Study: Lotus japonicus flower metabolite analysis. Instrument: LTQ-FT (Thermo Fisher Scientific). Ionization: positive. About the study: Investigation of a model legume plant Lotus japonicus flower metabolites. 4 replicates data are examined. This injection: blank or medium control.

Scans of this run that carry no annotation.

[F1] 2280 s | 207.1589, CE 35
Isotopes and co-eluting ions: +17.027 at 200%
89.069,26 145.092,30 151.076,100 152.171,3

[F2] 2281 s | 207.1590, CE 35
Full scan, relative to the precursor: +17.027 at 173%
133.102,54 145.097,34 151.091,100 152.165,2

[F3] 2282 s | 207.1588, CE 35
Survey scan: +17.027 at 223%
89.075,27 101.114,2 133.168,49 151.129,100 152.095,2

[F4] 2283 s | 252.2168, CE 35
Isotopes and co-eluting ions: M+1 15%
207.111,100 208.087,10

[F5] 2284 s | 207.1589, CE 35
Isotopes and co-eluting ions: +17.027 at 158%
101.087,2 145.104,32 151.060,100

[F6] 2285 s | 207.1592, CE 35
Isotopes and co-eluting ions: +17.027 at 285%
89.082,29 133.056,53 145.094,33 151.065,100 152.155,2

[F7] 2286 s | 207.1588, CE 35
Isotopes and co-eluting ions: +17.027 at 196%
145.093,36 151.049,100 152.061,4 189.155,2

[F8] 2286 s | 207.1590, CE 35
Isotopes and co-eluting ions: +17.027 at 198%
89.103,33 133.119,64 145.117,36 151.067,100 152.172,3 189.164,2

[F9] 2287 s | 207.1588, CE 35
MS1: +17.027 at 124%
89.053,30 101.032,2 133.050,54 145.082,34 151.069,100 152.192,3

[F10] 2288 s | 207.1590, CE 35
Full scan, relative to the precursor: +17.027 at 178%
89.078,27 133.120,56 145.138,30 151.071,100

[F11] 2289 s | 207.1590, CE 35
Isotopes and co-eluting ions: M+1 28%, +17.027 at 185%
89.093,27 133.109,49 145.130,34 151.060,100 152.066,3

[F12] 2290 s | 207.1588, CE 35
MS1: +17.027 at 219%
89.072,30 101.126,2 133.128,51 145.182,31 151.075,100

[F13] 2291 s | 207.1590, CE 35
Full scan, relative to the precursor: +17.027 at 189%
134.153,2 145.134,34 151.039,100 152.112,3

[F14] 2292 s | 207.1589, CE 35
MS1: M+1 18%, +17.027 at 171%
89.090,31 133.155,58 145.094,30 151.092,100

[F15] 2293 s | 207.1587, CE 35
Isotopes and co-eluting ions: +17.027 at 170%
101.077,2 133.176,51 145.072,30 146.182,2 151.121,100 152.170,3

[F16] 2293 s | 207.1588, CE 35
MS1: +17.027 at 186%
101.118,2 133.175,54 145.067,32 151.070,100

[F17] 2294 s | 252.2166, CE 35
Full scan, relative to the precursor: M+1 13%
207.151,100 208.235,11

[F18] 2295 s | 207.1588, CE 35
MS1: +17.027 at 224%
101.130,3 133.082,53 145.047,32 151.096,100 152.182,3

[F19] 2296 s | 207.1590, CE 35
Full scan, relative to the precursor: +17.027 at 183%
145.171,29 151.099,100 152.086,3

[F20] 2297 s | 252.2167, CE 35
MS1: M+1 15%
207.070,100 208.127,10

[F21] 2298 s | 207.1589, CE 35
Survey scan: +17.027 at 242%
133.083,51 145.114,33 151.144,100 152.067,3

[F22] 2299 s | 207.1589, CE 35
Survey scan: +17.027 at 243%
133.130,55 145.109,32 151.104,100 152.137,2

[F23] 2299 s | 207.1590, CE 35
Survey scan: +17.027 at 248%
89.088,27 133.061,50 145.105,31 151.164,100 152.161,3

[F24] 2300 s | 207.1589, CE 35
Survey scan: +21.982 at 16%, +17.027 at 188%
133.156,53 151.063,100 152.165,4

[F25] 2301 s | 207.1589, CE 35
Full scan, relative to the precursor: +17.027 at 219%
101.065,2 133.061,50 145.061,30 151.177,100 152.095,2

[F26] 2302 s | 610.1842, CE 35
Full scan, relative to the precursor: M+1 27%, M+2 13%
221.167,6 251.028,2 267.005,22 268.121,6 281.054,10 282.165,2 284.944,5 355.026,100 356.064,31 371.021,5 415.124,3 576.701,2 591.170,3

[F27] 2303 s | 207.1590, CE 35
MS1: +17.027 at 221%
89.063,31 101.051,3 133.065,51 145.186,31 151.174,100 152.138,3

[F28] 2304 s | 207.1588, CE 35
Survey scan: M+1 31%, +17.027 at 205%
89.076,29 133.101,51 145.103,31 151.073,100 152.189,3

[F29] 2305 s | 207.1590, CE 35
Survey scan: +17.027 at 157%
89.094,30 133.129,52 145.167,35 151.148,100

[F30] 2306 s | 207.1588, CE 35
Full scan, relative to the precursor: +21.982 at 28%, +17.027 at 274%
89.077,30 133.082,54 145.100,33 151.093,100 152.168,3

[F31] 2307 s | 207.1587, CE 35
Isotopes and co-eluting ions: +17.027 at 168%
89.113,29 133.170,53 134.131,2 145.113,33 151.072,100 152.097,3

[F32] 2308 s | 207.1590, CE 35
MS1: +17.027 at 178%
89.104,30 133.114,56 151.080,100

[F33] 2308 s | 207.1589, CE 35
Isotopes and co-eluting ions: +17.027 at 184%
89.060,27 133.053,45 134.134,2 145.134,29 151.172,100 152.166,4

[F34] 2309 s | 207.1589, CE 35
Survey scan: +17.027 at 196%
133.157,49 145.115,32 151.060,100 152.134,2

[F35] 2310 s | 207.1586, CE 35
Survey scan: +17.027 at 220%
101.091,2 151.078,100

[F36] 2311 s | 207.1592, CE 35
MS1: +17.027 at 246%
89.067,27 133.144,56 145.078,31 151.131,100 152.160,3

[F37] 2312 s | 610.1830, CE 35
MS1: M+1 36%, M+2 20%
221.128,5 250.991,2 267.048,22 268.065,6 281.074,9 282.153,3 284.991,5 355.027,100 356.015,28 371.044,5 414.976,3 591.186,2

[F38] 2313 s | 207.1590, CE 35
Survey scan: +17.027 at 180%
133.065,51 145.160,30 151.109,100 152.155,3

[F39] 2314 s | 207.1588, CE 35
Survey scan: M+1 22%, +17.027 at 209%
89.108,30 133.107,53 145.101,30 151.052,100 152.081,4

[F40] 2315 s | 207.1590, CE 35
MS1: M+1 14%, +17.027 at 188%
89.060,26 133.068,52 145.074,31 151.161,100 152.053,3 189.072,2

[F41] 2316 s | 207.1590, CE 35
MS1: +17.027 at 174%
89.063,29 133.074,55 145.074,31 151.119,100

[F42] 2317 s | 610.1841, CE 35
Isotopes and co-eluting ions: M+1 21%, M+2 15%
221.084,5 267.045,22 268.045,4 281.037,11 282.036,2 284.904,4 355.018,100 356.091,26 371.017,5 591.094,3

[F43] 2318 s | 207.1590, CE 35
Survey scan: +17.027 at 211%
89.076,28 133.068,51 145.111,31 151.099,100

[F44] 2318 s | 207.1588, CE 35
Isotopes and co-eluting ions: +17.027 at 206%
133.150,52 145.102,31 151.086,100

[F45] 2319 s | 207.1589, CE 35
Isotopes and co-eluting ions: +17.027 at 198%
89.110,27 101.071,2 133.120,53 145.128,33 151.164,100 152.090,2

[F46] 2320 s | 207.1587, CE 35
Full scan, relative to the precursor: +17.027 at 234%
89.072,29 133.066,47 145.049,31 151.172,100 152.187,4

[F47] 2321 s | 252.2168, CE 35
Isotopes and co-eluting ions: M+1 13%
207.144,100 208.262,10

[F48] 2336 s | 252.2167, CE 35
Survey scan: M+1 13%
207.156,100 208.129,10

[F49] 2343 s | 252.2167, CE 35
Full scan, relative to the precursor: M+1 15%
207.119,100 208.101,13

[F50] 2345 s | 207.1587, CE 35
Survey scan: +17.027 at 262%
133.113,57 145.082,33 151.108,100

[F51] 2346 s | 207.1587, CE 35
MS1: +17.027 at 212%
133.082,53 134.165,3 145.046,31 151.100,100 152.087,3

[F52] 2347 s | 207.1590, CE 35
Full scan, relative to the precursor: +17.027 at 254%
133.081,51 145.067,31 151.090,100 152.176,3

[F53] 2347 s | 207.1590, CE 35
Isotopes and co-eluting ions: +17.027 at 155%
89.092,29 100.977,2 107.108,2 133.073,54 145.178,35 151.055,100 152.115,3

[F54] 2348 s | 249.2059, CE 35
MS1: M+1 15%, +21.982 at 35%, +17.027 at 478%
101.111,4 114.958,31 117.073,10 173.014,100 174.135,10 175.066,8 231.016,4

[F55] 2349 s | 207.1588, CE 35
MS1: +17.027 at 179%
89.110,29 107.095,2 145.116,34 151.082,100 152.168,3 189.130,2

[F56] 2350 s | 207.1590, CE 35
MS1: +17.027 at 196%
133.091,53 145.116,35 151.105,100 152.183,3

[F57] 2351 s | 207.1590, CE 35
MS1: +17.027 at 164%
89.063,30 101.124,2 133.069,57 145.064,33 151.104,100

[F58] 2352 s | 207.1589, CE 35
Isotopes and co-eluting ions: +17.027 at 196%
89.027,27 101.131,2 133.161,51 145.123,31 151.069,100 152.160,2

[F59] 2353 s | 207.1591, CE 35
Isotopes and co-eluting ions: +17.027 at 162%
89.101,33 133.159,56 145.158,33 151.158,100

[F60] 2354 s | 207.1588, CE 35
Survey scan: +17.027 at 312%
89.078,26 101.090,2 133.102,53 145.116,29 151.070,100 152.180,3 189.061,2

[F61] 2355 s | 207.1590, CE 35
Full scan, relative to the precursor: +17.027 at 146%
89.091,29 145.170,36 151.099,100 152.091,3

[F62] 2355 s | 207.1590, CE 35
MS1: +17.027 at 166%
89.077,30 101.077,2 133.119,55 145.098,31 151.155,100 152.187,3

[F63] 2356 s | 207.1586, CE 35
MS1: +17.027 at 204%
89.064,26 101.115,2 133.088,50 145.096,29 151.061,100 152.157,2
